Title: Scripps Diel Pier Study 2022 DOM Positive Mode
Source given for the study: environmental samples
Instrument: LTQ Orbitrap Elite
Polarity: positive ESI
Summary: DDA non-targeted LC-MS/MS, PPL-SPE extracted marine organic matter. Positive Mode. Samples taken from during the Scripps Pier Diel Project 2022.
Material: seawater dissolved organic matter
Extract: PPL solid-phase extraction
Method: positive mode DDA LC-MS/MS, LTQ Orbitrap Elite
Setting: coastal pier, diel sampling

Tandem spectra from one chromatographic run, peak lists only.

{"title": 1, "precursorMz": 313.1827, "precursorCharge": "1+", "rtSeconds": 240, "mass_to_charge": [70.887, 82.092, 93.996, 111.079, 150.002, 155.928, 165.065, 194.129], "intensity": [86, 55, 53, 48, 61, 88, 100, 52]}

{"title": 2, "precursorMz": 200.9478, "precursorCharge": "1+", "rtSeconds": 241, "mass_to_charge": [172.953, 176.061, 177.069, 195.080, 200.947], "intensity": [3, 1, 5, 1, 100]}

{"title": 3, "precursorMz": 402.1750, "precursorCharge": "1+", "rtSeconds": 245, "mass_to_charge": [236.148, 307.119, 356.119, 356.154, 358.209, 367.141, 384.110, 384.153, 384.184, 384.220], "intensity": [100, 43, 54, 42, 42, 54, 41, 74, 100, 85]}

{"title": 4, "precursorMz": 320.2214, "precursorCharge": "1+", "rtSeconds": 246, "mass_to_charge": [89.997, 106.003, 147.169, 265.787, 284.127, 288.124, 302.103, 302.142, 302.212, 320.223], "intensity": [1, 1, 1, 1, 1, 1, 1, 1, 1, 100]}

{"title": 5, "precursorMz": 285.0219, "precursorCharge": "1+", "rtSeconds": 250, "mass_to_charge": [108.044, 130.016, 156.011, 174.021, 225.091, 239.107, 243.116, 257.120, 267.099, 268.105], "intensity": [11, 5, 100, 4, 3, 3, 6, 4, 13, 7]}

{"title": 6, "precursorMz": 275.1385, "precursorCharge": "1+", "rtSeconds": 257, "mass_to_charge": [212.106, 228.088, 229.097, 229.132, 239.117, 240.101, 242.104, 257.089, 257.128, 275.140], "intensity": [3, 15, 11, 2, 1, 2, 14, 2, 100, 70]}

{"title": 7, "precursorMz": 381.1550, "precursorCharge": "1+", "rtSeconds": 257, "mass_to_charge": [301.072, 317.143, 321.146, 335.160, 345.138, 349.140, 349.180, 363.156, 363.195, 364.142], "intensity": [23, 30, 40, 26, 23, 100, 20, 94, 26, 25]}

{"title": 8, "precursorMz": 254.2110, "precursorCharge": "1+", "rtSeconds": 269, "mass_to_charge": [84.080, 158.015, 172.030, 182.015, 196.030, 206.014, 254.210], "intensity": [1, 1, 1, 3, 1, 1, 100]}

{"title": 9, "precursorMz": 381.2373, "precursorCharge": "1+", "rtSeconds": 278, "mass_to_charge": [52.972, 86.939, 94.989, 95.892, 139.074, 246.184, 299.719, 346.429, 367.328, 381.241], "intensity": [11, 14, 14, 12, 14, 20, 13, 13, 13, 100]}

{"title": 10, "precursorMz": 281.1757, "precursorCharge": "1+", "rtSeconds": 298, "mass_to_charge": [239.107, 253.122, 258.213, 263.163, 263.205, 264.231, 272.210, 281.174], "intensity": [1, 1, 1, 11, 1, 3, 1, 100]}

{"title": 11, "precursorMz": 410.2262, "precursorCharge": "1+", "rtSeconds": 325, "mass_to_charge": [133.101, 154.086, 164.106, 310.174, 372.252, 373.255, 410.226], "intensity": [1, 1, 1, 1, 2, 1, 100]}

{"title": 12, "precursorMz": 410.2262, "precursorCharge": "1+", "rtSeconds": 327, "mass_to_charge": [154.085, 310.174, 372.252, 373.256, 410.226], "intensity": [1, 1, 1, 1, 100]}

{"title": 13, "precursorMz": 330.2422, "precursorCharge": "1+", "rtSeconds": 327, "mass_to_charge": [329.039, 329.093, 329.130, 330.041, 330.098, 330.170, 330.193, 330.209, 330.241], "intensity": [4, 3, 1, 6, 4, 1, 1, 2, 100]}

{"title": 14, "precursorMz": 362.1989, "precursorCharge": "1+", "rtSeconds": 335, "mass_to_charge": [298.201], "intensity": [100]}

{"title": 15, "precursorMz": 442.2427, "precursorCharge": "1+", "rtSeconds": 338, "mass_to_charge": [196.903, 203.838, 287.046, 388.204, 406.214, 410.225, 410.267, 424.179, 424.284, 432.000], "intensity": [6, 6, 5, 15, 20, 86, 6, 100, 15, 13]}

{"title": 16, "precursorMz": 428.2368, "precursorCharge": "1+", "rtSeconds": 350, "mass_to_charge": [154.086, 236.164, 409.232, 410.148, 410.183, 410.226, 411.229, 428.238], "intensity": [1, 2, 31, 1, 1, 100, 12, 5]}

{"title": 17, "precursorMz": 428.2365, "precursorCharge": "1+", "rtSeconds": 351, "mass_to_charge": [60.895, 100.056, 156.149, 158.067, 185.043, 191.127, 208.266, 359.231, 400.268], "intensity": [54, 65, 62, 69, 65, 66, 55, 65, 100]}

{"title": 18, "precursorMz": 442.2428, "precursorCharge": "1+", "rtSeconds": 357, "mass_to_charge": [135.921, 165.066, 173.096, 182.861, 236.820, 369.270, 410.233, 424.290, 425.082, 432.003], "intensity": [27, 28, 26, 29, 26, 100, 39, 42, 28, 52]}

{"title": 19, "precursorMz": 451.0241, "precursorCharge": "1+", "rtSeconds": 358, "mass_to_charge": [50.031, 199.180, 244.096, 272.092, 304.064, 306.110, 390.188, 405.076, 432.272, 433.074], "intensity": [27, 30, 22, 24, 23, 35, 18, 100, 30, 27]}

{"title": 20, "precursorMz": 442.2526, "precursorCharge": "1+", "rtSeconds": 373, "mass_to_charge": [154.086, 236.164, 408.229, 409.232, 410.185, 410.227, 411.229, 442.255], "intensity": [1, 2, 2, 20, 1, 100, 14, 4]}

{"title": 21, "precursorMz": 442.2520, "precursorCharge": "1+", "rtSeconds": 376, "mass_to_charge": [236.164, 242.080, 284.090, 316.117, 317.120, 408.229, 409.232, 410.226, 411.229, 442.254], "intensity": [2, 2, 3, 13, 6, 3, 41, 100, 11, 4]}

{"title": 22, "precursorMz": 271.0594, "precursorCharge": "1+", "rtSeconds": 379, "mass_to_charge": [211.111, 225.126, 229.118, 243.137, 251.048, 253.121, 253.159, 259.053, 265.064, 271.059], "intensity": [2, 1, 1, 1, 2, 1, 1, 2, 1, 100]}

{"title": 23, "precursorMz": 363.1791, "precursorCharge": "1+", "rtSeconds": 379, "mass_to_charge": [63.065, 225.092, 257.157, 285.114, 303.130, 303.161, 335.165, 345.171, 345.301, 363.182], "intensity": [3, 4, 3, 3, 3, 6, 3, 8, 5, 100]}

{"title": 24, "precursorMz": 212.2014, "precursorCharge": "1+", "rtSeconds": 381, "mass_to_charge": [155.142, 168.056, 192.056, 200.061, 212.200], "intensity": [2, 1, 2, 1, 100]}

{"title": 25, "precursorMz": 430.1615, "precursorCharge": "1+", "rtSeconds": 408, "mass_to_charge": [95.085, 109.100, 155.070, 286.181, 384.227, 394.178, 411.216, 411.265, 412.214, 412.255], "intensity": [51, 50, 77, 55, 48, 57, 61, 75, 100, 64]}

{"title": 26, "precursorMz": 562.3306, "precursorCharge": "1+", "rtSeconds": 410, "mass_to_charge": [156.101, 470.284, 488.293, 489.296, 526.310, 527.312, 543.325, 544.321, 545.323, 562.331], "intensity": [6, 2, 14, 4, 6, 2, 1, 19, 6, 100]}

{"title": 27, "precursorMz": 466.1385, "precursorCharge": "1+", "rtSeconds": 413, "mass_to_charge": [123.080, 133.101, 169.797, 185.095, 187.111, 189.123, 259.134, 421.258, 447.251, 455.997], "intensity": [71, 78, 52, 76, 63, 100, 78, 80, 52, 55]}

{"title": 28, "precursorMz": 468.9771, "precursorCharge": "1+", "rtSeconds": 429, "mass_to_charge": [169.013, 174.067, 175.075, 176.078, 186.015, 300.971, 324.061, 326.950, 342.072, 468.976], "intensity": [6, 12, 5, 1, 2, 1, 1, 1, 1, 100]}

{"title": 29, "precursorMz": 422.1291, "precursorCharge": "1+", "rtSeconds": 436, "mass_to_charge": [98.059, 107.085, 123.116, 138.091, 149.132, 252.195, 380.106, 390.218, 408.003, 422.129], "intensity": [2, 3, 3, 5, 3, 2, 85, 31, 2, 100]}

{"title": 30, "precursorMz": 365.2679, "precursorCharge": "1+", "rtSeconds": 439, "mass_to_charge": [347.257, 348.260, 365.266], "intensity": [3, 1, 100]}
